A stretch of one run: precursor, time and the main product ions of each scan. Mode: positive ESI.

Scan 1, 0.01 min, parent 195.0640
     Mass     Abund
  69.0011         3
  70.0227         3
  72.8948         3
  83.0200         8
  98.0226         3
 109.0047         4
 110.0359        26
 123.0098        16
 124.0784         2
 132.9265         7
 138.0354       100
 139.0390         2
 142.9251         2
 150.9395         5
 154.0455         5
 195.0642        23

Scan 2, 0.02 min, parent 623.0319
     Mass     Abund
 269.9208         4
 287.9327         5
 289.9293         6
 290.9127         4
 329.9459         4
 331.9418        11
 333.9365         4
 351.9482         9
 352.9314         4
 353.9446         5
 373.9546         4
 393.9623        22
 413.9690        14
 415.9659        13
 455.9823        19
 457.9782         7
 475.9890        23
 477.9839        37
 540.0042       100
 541.0087         9
 558.0149        34
 623.0321        93

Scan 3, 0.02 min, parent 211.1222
     Mass     Abund
  70.0228        53
  82.0244         5
  86.0573        18
  90.9104         5
  98.0225        30
 110.0253         5
 111.9921         5
 114.0563        26
 127.0542         5
 130.9319         7
 132.9268        22
 137.0411         9
 138.0966        76
 142.9208        10
 150.9417        19
 153.0375        11
 154.0448       100
 155.0494         9
 155.1264        13
 167.1321         6
 183.1249        26
 211.1220        70

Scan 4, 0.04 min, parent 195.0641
     Mass     Abund
  69.0009         2
  70.0223         4
  72.8950         4
  83.0199         8
  98.0223         2
 109.0041         6
 110.0362        26
 111.0216         2
 123.0096        15
 124.0800         3
 132.9262         8
 138.0355       100
 139.0383         4
 150.9399         8
 154.0451         5
 195.0642        27

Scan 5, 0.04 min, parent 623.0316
     Mass     Abund
 269.9209         5
 287.9329         5
 289.9276         7
 290.9117         4
 329.9455         4
 331.9420        13
 333.9385         4
 351.9490        10
 353.9450         5
 373.9552         4
 393.9622        24
 395.9583         4
 413.9694        15
 415.9641        14
 455.9817        19
 457.9776         6
 475.9895        24
 477.9841        38
 540.0037       100
 541.0052        10
 558.0153        31
 623.0314        89

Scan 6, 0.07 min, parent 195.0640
     Mass     Abund
  70.0225         5
  70.9153         3
  72.8957         4
  83.0204         7
  98.0222         3
 109.0051         5
 110.0363        28
 123.0096        17
 132.9272         8
 138.0353       100
 139.0391         4
 150.9398         7
 154.0457         5
 195.0639        22

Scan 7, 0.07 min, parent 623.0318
     Mass     Abund
 269.9210         4
 287.9321         4
 289.9281         7
 291.9234         4
 329.9447         4
 331.9420        13
 333.9383         4
 351.9493         8
 353.9457         4
 373.9557         4
 393.9615        23
 395.9570         4
 413.9695        13
 415.9660        12
 455.9821        20
 457.9780         6
 475.9886        23
 477.9846        38
 540.0031       100
 541.0067         9
 558.0148        32
 623.0314        88

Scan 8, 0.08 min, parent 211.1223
     Mass     Abund
  70.0227        71
  72.0051        10
  86.0577        34
  98.0237        49
  99.0285         8
 111.9917         6
 114.0571        50
 127.0531         9
 132.9255        20
 138.0970       100
 150.9373         9
 153.0362        11
 154.0443        91
 155.0526        16
 155.1277        16
 163.0471         5
 166.0985         7
 167.1278         8
 168.9536         7
 183.1229        41
 194.0925        11
 211.1225        92

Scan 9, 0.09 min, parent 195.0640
     Mass     Abund
  69.0023         3
  70.0223         3
  72.8952         3
  83.0210         9
  98.0223         3
  98.9376         3
 109.0040         5
 110.0363        28
 123.0099        19
 124.0798         3
 132.9262         8
 138.0354       100
 139.0390         4
 142.9231         2
 150.9400         8
 154.0449         6
 195.0634        26

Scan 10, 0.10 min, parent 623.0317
     Mass     Abund
 269.9199         4
 287.9317         4
 289.9272         7
 290.9118         4
 291.9253         4
 329.9472         4
 331.9420        12
 333.9380         4
 351.9491         9
 353.9451         5
 373.9559         4
 393.9621        23
 413.9692        15
 415.9663        13
 455.9809        18
 457.9771         6
 475.9896        23
 477.9846        37
 540.0035       100
 541.0058         9
 558.0148        32
 623.0319        83

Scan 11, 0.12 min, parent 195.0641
     Mass     Abund
  69.0020         2
  70.0224         3
  72.8953         3
  83.0204        11
  98.0237         2
  98.9383         2
 109.0044         6
 110.0363        29
 111.0219         2
 123.0102        17
 124.0789         2
 132.9267         7
 138.0354       100
 139.0374         5
 142.9241         3
 150.9404         7
 154.0448         4
 195.0637        21

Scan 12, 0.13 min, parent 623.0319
     Mass     Abund
 125.9586         4
 289.9282         6
 290.9125         6
 291.9239         4
 329.9462         4
 331.9423        12
 351.9493        10
 353.9447         5
 373.9560         5
 393.9618        20
 395.9583         4
 413.9697        15
 415.9649        14
 455.9817        20
 457.9760         7
 475.9895        22
 477.9845        38
 478.9824         4
 540.0034       100
 541.0063        10
 558.0143        30
 623.0314        89

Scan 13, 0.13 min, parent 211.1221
     Mass     Abund
  70.0220        54
  72.0023         9
  86.0566         7
  95.0359         7
  96.0431         9
  98.0221        44
 111.9935         7
 114.0568        37
 130.9334         7
 132.9279        24
 138.0969        91
 140.9255         7
 142.9207         7
 148.9457         9
 150.9398        16
 153.0384        18
 154.0445        95
 155.0510        13
 155.1257        25
 183.1246        42
 209.1076         6
 211.1218       100

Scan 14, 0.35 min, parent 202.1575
     Mass     Abund
  71.9087         3
  84.0419         2
  98.9384       100
 100.9405         2
 100.9706         3
 102.9321         4
 116.9525        43
 134.9653        15
 137.0011         2
 152.9783         8
 162.9919         5
 181.0038         4

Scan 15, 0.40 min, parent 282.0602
     Mass     Abund
  98.9385         4
 116.9502         2
 182.0355        44
 183.0392         7
 194.0367         2
 195.0433         2
 210.0326        54
 210.0696        45
 211.0352         6
 211.0741         6
 238.0671       100
 239.0696        11
 282.0607        26

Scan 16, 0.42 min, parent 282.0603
     Mass     Abund
  98.9377         6
 116.9531         2
 134.9652         2
 182.0350        44
 183.0391         7
 194.0364         4
 210.0332        44
 210.0694        41
 211.0365         4
 211.0737         5
 222.0332         2
 238.0667       100
 239.0689        11
 282.0604        17

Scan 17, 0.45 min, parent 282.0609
     Mass     Abund
  98.9383        13
 116.9552         5
 182.0349        49
 183.0373         8
 194.0360         4
 195.0653         3
 210.0326        53
 210.0695        40
 211.0328         3
 211.0740         3
 222.0337         2
 238.0666       100
 239.0704         8
 282.0600        17

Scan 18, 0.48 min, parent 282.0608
     Mass     Abund
  98.9383        11
 102.9308         2
 116.9518         9
 182.0346        52
 194.0367         3
 210.0327        53
 210.0698        49
 211.0344         8
 211.0742         4
 238.0664       100
 239.0685        12
 282.0604        18

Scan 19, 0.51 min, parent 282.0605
     Mass     Abund
  98.9386        13
 110.0355         3
 116.9509         7
 134.9653         3
 180.9503         3
 182.0352        36
 183.0384         7
 195.0397         4
 210.0330        65
 210.0690        43
 211.0349         4
 211.0727         6
 214.9971         3
 238.0664       100
 239.0701        12
 282.0586        27

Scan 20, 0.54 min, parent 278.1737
     Mass     Abund
  91.0173         8
  98.9384       100
 105.0323        12
 116.9519        39
 117.0354        10
 129.0377         5
 132.9255         7
 134.9655        23
 152.9793         7
 155.0560        11
 178.0524         8
 182.0345        17
 191.0602        22
 192.0711        10
 194.9930         5
 204.0685         8
 205.0793        18
 210.0315        24
 210.0679        14
 218.0873        11
 233.1105         6
 238.0664        44

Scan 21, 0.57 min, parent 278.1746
     Mass     Abund
  91.0147         7
  98.9384       100
 105.0313         8
 115.0195         5
 116.9521        52
 117.0374         9
 132.9261        10
 134.9668        22
 150.9392         7
 152.9754        10
 178.0536         6
 182.0346        21
 191.0618        18
 192.0723         5
 203.0603         7
 204.0684         7
 205.0805         6
 210.0312        19
 210.0695        19
 218.0885        13
 233.1105        11
 238.0684        30

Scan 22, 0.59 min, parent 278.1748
     Mass     Abund
  91.0156         9
  98.9379       100
 105.0320         7
 116.9521        52
 117.0362        10
 132.9260         7
 134.9641        18
 150.9382         7
 152.9773         8
 176.9838         7
 178.0535        11
 179.0581         8
 182.0348        18
 191.0613        22
 192.0666         6
 204.0720        10
 205.0782        13
 210.0321        18
 210.0682        19
 233.1120        15
 238.0678        44
 278.1728         6

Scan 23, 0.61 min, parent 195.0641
     Mass     Abund
  70.0223         5
  70.9155         3
  72.8945         4
  83.0206         7
 109.0044         5
 110.0365        27
 123.0095        17
 124.0790         4
 132.9266         9
 138.0355       100
 139.0372         3
 150.9404         9
 154.0459         8
 195.0636        27

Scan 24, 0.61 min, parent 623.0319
     Mass     Abund
 269.9197         4
 287.9323         4
 289.9284         8
 290.9125         4
 331.9419        11
 333.9370         5
 351.9491         9
 353.9434         6
 373.9532         4
 393.9619        22
 395.9590         4
 413.9688        15
 415.9651        13
 455.9815        22
 457.9780         5
 475.9885        21
 477.9844        41
 540.0034       100
 541.0053        10
 558.0147        34
 623.0316        90

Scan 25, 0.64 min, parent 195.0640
     Mass     Abund
  69.0017         2
  70.0217         4
  70.9155         2
  72.0377         3
  72.8940         3
  81.0057         2
  83.0198         9
 109.0041         5
 110.0360        26
 123.0097        17
 124.0786         3
 132.9262        10
 138.0355       100
 139.0382         5
 142.9240         2
 150.9396         8
 154.0444         7
 195.0634        24

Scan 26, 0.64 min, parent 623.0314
     Mass     Abund
 269.9218         4
 287.9318         4
 289.9278         7
 290.9124         4
 291.9234         4
 329.9451         4
 331.9420        11
 351.9486         9
 353.9449         4
 373.9552         4
 393.9623        21
 395.9563         4
 413.9699        13
 415.9651        15
 455.9816        19
 457.9785         6
 475.9884        21
 477.9846        37
 540.0033       100
 541.0047         9
 558.0158        33
 623.0309        89

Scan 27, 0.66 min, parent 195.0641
     Mass     Abund
  69.0020         2
  70.0221         4
  72.8946         3
  83.0205         9
  98.0220         5
 109.0050         5
 110.0359        30
 123.0099        21
 132.9268        10
 138.0353       100
 139.0376         5
 150.9395         8
 154.0450         7
 195.0638        26

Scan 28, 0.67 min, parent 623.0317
     Mass     Abund
 125.9593         4
 269.9199         5
 287.9315         4
 289.9289         7
 291.9221         4
 329.9452         4
 331.9409        11
 349.9546         4
 351.9488        10
 353.9456         5
 393.9619        24
 395.9572         4
 413.9693        14
 415.9657        14
 455.9811        20
 457.9759         6
 475.9883        23
 477.9836        41
 540.0029       100
 541.0049        11
 558.0141        34
 623.0315        90

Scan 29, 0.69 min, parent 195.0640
     Mass     Abund
  70.0226         4
  72.8949         3
  83.0201         6
  98.0236         3
  98.9384         3
 109.0046         3
 110.0362        26
 123.0095        14
 124.0807         4
 132.9274         9
 138.0354       100
 139.0370         2
 150.9396         9
 154.0449         6
 169.1078         3
 195.0641        21

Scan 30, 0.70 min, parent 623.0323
     Mass     Abund
 269.9212         5
 289.9287         7
 290.9132         4
 331.9414        12
 333.9378         5
 349.9537         4
 351.9500         9
 353.9452         6
 373.9554         4
 393.9625        22
 395.9590         4
 413.9698        14
 415.9652        14
 455.9824        19
 457.9782         6
 475.9890        22
 477.9845        38
 540.0035       100
 541.0067        11
 558.0146        34
 623.0320        96

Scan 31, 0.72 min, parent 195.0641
     Mass     Abund
  70.0227         4
  70.9152         2
  72.8954         6
  83.0199         8
  98.0226         4
  98.9386         2
 109.0047         3
 110.0363        28
 123.0100        22
 124.0793         2
 132.9267        11
 138.0356       100
 139.0369         5
 142.9229         3
 150.9390        10
 154.0446         7
 195.0643        22

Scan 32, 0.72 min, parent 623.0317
     Mass     Abund
 269.9205         4
 287.9334         4
 289.9294         6
 290.9124         5
 291.9238         4
 331.9416        12
 333.9379         4
 351.9485         9
 353.9440         5
 393.9624        22
 395.9590         4
 413.9695        15
 415.9654        14
 455.9818        21
 457.9781         7
 475.9884        21
 477.9847        40
 540.0032       100
 541.0071         9
 558.0146        35
 559.0175         4
 623.0316        88

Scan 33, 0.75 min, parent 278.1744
     Mass     Abund
  91.0170         5
  98.9384       100
  99.9421         4
 105.0344         4
 116.9520        28
 117.0360        11
 132.9275         6
 134.9647        13
 150.9430         5
 152.9763         4
 179.0592         6
 182.0359         8
 191.0625        13
 194.9945         4
 203.0599         3
 204.0687         5
 205.0797        10
 210.0328         8
 210.0696         8
 218.0896         8
 233.1112         5
 238.0659        16

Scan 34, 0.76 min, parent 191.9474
     Mass     Abund
  83.0213         4
 109.0046         4
 110.0370        29
 123.0103        13
 138.0354       100

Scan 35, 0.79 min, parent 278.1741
     Mass     Abund
  91.0152         5
  98.9381       100
 116.9526        26
 117.0364        12
 132.9256         7
 134.9646        29
 150.9382         6
 152.9781         7
 155.0568         6
 155.9461         4
 176.9834         9
 179.0599         6
 182.0340         8
 191.0612        13
 203.0631         7
 205.0789         7
 210.0336         7
 210.0686        11
 218.0858         7
 233.1121        12
 238.0656        15
 278.1752         5

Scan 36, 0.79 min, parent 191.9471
     Mass     Abund
  69.0010         2
  83.0202         7
 109.0039         3
 110.0359        26
 123.0094        16
 138.0354       100
 150.9948         2

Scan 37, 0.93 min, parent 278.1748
     Mass     Abund
  91.0158         9
  98.9387       100
 105.0343        10
 116.9518        41
 132.9277         7
 134.9659        32
 150.9399         9
 152.9788         6
 155.0574         6
 182.0352         9
 191.0612        11
 193.0767         4
 194.9754         4
 194.9956         6
 204.0712         4
 205.0791         8
 206.0801         5
 210.0320         7
 218.0873        12
 233.1121        11
 237.0410         4
 238.0677         8

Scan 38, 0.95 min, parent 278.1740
     Mass     Abund
  91.0158        15
  98.9388       100
 105.0338         8
 116.9521        46
 117.0356        12
 129.0411         5
 132.9272         7
 134.9655        22
 152.9803         7
 155.0578         7
 178.0522         8
 179.0612         7
 182.0347         9
 191.0601        21
 203.0617         5
 204.0726         7
 205.0786         9
 210.0341         9
 210.0702         6
 218.0874        17
 233.1124         7
 238.0675        13

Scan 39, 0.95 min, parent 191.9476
     Mass     Abund
  83.0209         6
 109.0041         2
 110.0362        21
 123.0101        11
 138.0354       100
 150.9432         2

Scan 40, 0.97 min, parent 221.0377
     Mass     Abund
  80.0100         3
  81.0155         2
  98.9381       100
  99.9419         5
 100.9342         3
 107.0249        23
 108.0326        63
 109.0348         3
 116.9523        38
 134.0390         2
 134.9654        22
 144.0404         2
 152.9810         8
 158.0426         2
 159.0508         4
 169.0374         6
 170.0474         4
 176.9554         3
 185.0576        56
 186.0644        57
 187.0698         5
 221.0379         7

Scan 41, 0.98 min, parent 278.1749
     Mass     Abund
  91.0148         6
  98.9381       100
 105.0341         9
 116.9519        44
 117.0352         7
 132.9284         7
 134.9653        14
 152.9781         5
 155.0551         6
 176.9778         6
 179.0614         9
 182.0354         7
 191.0600         9
 192.0683         6
 194.9933         5
 204.0693         7
 205.0780         9
 210.0716         5
 218.0856        11
 219.0925         6
 238.0660        14
 278.1735         6

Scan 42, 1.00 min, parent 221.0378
     Mass     Abund
  78.9891         4
  80.0080         2
  81.0177         3
  98.9380       100
 102.9320         5
 107.0246        19
 108.0328        54
 109.0339         2
 116.9521        33
 134.9660        23
 152.9791        10
 159.0513         6
 169.0347         5
 170.0462         3
 185.0573        53
 186.0653        55
 187.0659         4
 221.0372         8

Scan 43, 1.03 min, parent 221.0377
     Mass     Abund
  98.9385       100
 102.9315         5
 107.0244        17
 108.0326        35
 109.0361         3
 116.9519        42
 120.9449         2
 134.9659        18
 152.9791         7
 158.0431         3
 159.0513         4
 169.0368         4
 170.0427         3
 171.0495         2
 185.0578        48
 186.0648        43
 194.9931         2
 221.0359         8

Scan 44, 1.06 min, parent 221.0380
     Mass     Abund
  71.9084         5
  98.9386       100
  99.9422         5
 100.9372         2
 107.0248        13
 108.0325        37
 116.9523        43
 134.9657        18
 152.9776         8
 170.0449         6
 185.0569        38
 186.0652        44
 221.0383        10

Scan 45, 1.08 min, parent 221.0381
     Mass     Abund
  98.9382       100
 102.9338         2
 107.0248         6
 108.0327        22
 116.9513        35
 134.9649        14
 152.9799         6
 170.0478         2
 185.0567        21
 186.0651        26
 221.0398         3

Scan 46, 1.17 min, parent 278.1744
     Mass     Abund
  91.0158         6
  98.9384       100
 105.0347        13
 115.0202         3
 116.9518        33
 117.0355         5
 129.0375         3
 134.9649        17
 152.9789         5
 155.0564         4
 158.9693         7
 178.0524         4
 179.0591         9
 191.0604        16
 192.0677         4
 194.9998         3
 204.0702         5
 205.0784        12
 210.0694         6
 218.0872        10
 233.1112         7
 238.0656         4

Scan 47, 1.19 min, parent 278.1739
     Mass     Abund
  98.9389       100
 105.0341        11
 116.9516        36
 117.0364         8
 129.0399         6
 132.9276         5
 134.9645        20
 150.9383         8
 152.9789         7
 158.9710         8
 176.9796         6
 178.0511         5
 179.0603         7
 191.0607        17
 203.0639         7
 204.0699        10
 205.0784         7
 210.0347        11
 218.0863        14
 233.1138         6
 237.0496         5
 238.0672        16

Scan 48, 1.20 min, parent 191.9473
     Mass     Abund
  83.0204         5
 109.0036         5
 110.0361        26
 123.0095        13
 138.0354       100

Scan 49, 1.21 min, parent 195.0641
     Mass     Abund
  70.0230         3
  72.8938         3
  83.0204         8
  98.0233         3
  98.9396         2
 109.0049         6
 110.0365        33
 123.0098        17
 124.0786         4
 132.9264         6
 138.0355       100
 139.0378         3
 142.9234         3
 150.9402         6
 154.0455         6
 195.0636        24

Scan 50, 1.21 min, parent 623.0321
     Mass     Abund
 269.9203         4
 289.9275         8
 290.9122         4
 291.9250         4
 311.9336         4
 329.9457         4
 331.9419        13
 333.9370         4
 351.9495         9
 353.9448         5
 393.9615        24
 395.9583         4
 413.9700        15
 415.9645        14
 455.9822        21
 457.9787         6
 475.9884        23
 477.9843        39
 540.0032       100
 541.0063        10
 558.0148        34
 623.0316        89

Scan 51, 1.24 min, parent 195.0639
     Mass     Abund
  70.0218         5
  72.8945         2
  83.0198         8
  98.0222         2
 109.0049         5
 110.0365        26
 123.0095        16
 124.0788         3
 132.9263         8
 138.0354       100
 142.9238         3
 150.9396         7
 154.0447         5
 195.0639        22

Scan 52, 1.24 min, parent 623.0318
     Mass     Abund
 269.9199         5
 287.9333         5
 289.9287         7
 290.9118         4
 291.9234         4
 329.9460         4
 331.9417        13
 351.9487         9
 353.9453         5
 373.9541         4
 393.9618        25
 395.9579         4
 413.9691        14
 415.9648        14
 455.9812        20
 457.9766         6
 475.9886        23
 477.9842        39
 540.0033       100
 541.0056         9
 558.0152        32
 623.0320        86

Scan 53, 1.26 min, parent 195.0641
     Mass     Abund
  69.0023         3
  70.0229         3
  72.8943         3
  81.0048         2
  83.0199         6
  98.0216         4
 109.0040         6
 110.0362        27
 111.0208         3
 123.0101        18
 124.0793         4
 132.9270         7
 138.0353       100
 139.0387         5
 150.9395         8
 154.0445         5
 169.1074         3
 195.0639        26

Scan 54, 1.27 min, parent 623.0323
     Mass     Abund
 287.9323         4
 289.9284         7
 290.9113         4
 291.9242         5
 329.9463         4
 331.9409        13
 333.9392         4
 351.9506         9
 353.9462         5
 373.9565         5
 393.9614        22
 395.9590         5
 413.9690        14
 415.9654        15
 455.9817        20
 457.9785         7
 475.9887        23
 477.9846        41
 540.0031       100
 541.0072        10
 558.0143        33
 623.0312        92

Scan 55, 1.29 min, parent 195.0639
     Mass     Abund
  70.0224         2
  72.8949         2
  83.0202         8
  98.0228         4
 109.0042         5
 110.0359        27
 123.0094        18
 124.0798         3
 132.9267         8
 138.0352       100
 139.0387         5
 150.9402         8
 154.0446         5
 195.0643        24

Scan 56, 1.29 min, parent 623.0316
     Mass     Abund
 269.9201         4
 287.9318         5
 289.9281         6
 290.9124         4
 329.9459         4
 331.9410        12
 333.9369         5
 351.9491         9
 353.9458         5
 373.9548         4
 393.9621        23
 395.9574         4
 413.9693        14
 415.9647        15
 455.9823        20
 457.9782         7
 475.9895        23
 477.9848        38
 540.0038       100
 541.0057        10
 558.0150        32
 623.0314        85

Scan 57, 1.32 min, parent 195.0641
     Mass     Abund
  70.0221         3
  70.9150         2
  72.8944         3
  83.0205         7
  98.0231         3
  98.9391         3
 109.0041         5
 110.0365        30
 111.0207         3
 123.0098        20
 124.0798         3
 132.9270         6
 138.0354       100
 139.0382         5
 150.9400         8
 154.0454         7
 195.0633        22

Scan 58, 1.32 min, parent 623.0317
     Mass     Abund
 269.9206         5
 287.9321         5
 289.9276         7
 290.9126         5
 311.9342         4
 331.9430        13
 333.9367         5
 351.9482         9
 353.9419         4
 373.9540         4
 393.9622        22
 395.9594         4
 413.9688        13
 415.9655        12
 455.9818        21
 457.9771         7
 475.9892        22
 477.9841        36
 540.0034       100
 541.0065         9
 558.0152        33
 623.0321        87

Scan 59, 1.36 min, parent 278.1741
     Mass     Abund
  98.9382       100
  99.9425         6
 105.0340        10
 115.0195         6
 116.9519        35
 134.9652        24
 152.9771         6
 155.0558         5
 158.9705         4
 176.9832         9
 179.0587         4
 182.0348         5
 191.0624        14
 192.0643         3
 194.9909         3
 195.0639         4
 203.0633         7
 205.0780         6
 218.0851         8
 233.1107        12
 235.0466         3
 238.0678         5

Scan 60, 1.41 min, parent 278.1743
     Mass     Abund
  91.0158         9
  98.9387       100
 105.0330        10
 116.9525        38
 117.0363         7
 129.0376         5
 134.9659        21
 150.9395         6
 152.9782        10
 158.9696         4
 176.9843         5
 179.0596         5
 191.0608         8
 192.0643         5
 194.9933         8
 203.0655         6
 204.0691         6
 205.0814         7
 218.0865        15
 233.1104         7
 238.0687         9
 278.1736         5

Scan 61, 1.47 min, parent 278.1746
     Mass     Abund
  91.0158         6
  98.9383       100
 105.0339         9
 116.9526        46
 117.0359        10
 132.9262         5
 134.9645        15
 142.9233         4
 152.9800         5
 158.9698         7
 176.9823         4
 178.0523         5
 179.0616         7
 191.0637         8
 192.0669         3
 194.9930         7
 204.0699         7
 205.0762         4
 210.0714         5
 218.0878         9
 233.1124         6
 238.0663         5

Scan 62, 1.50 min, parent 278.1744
     Mass     Abund
  91.0146         5
  98.9386       100
 116.9512        37
 117.0358        10
 132.9265         6
 134.9658        21
 150.9428         7
 152.9788         7
 158.9678         5
 176.9627         4
 176.9823         9
 178.0515         6
 179.0586         6
 191.0592        13
 192.0680         4
 194.9953         6
 204.0718         4
 205.0771         7
 218.0859        11
 233.1130         9
 238.0641         5
 278.1775         4

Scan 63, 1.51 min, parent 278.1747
     Mass     Abund
  91.0158         5
  98.9383       100
  99.9416         5
 105.0328         7
 115.0223         4
 116.9519        44
 117.0364        10
 129.9607         4
 132.9265         5
 134.9642        21
 152.9777         5
 176.9792         6
 178.0505         5
 179.0613         4
 191.0624        11
 194.9949         8
 203.0632         6
 205.0803         9
 218.0872         9
 219.0906         4
 233.1115         8
 238.0666         8

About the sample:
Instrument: impact HD
Sample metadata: run type: pooled QC
Dataset: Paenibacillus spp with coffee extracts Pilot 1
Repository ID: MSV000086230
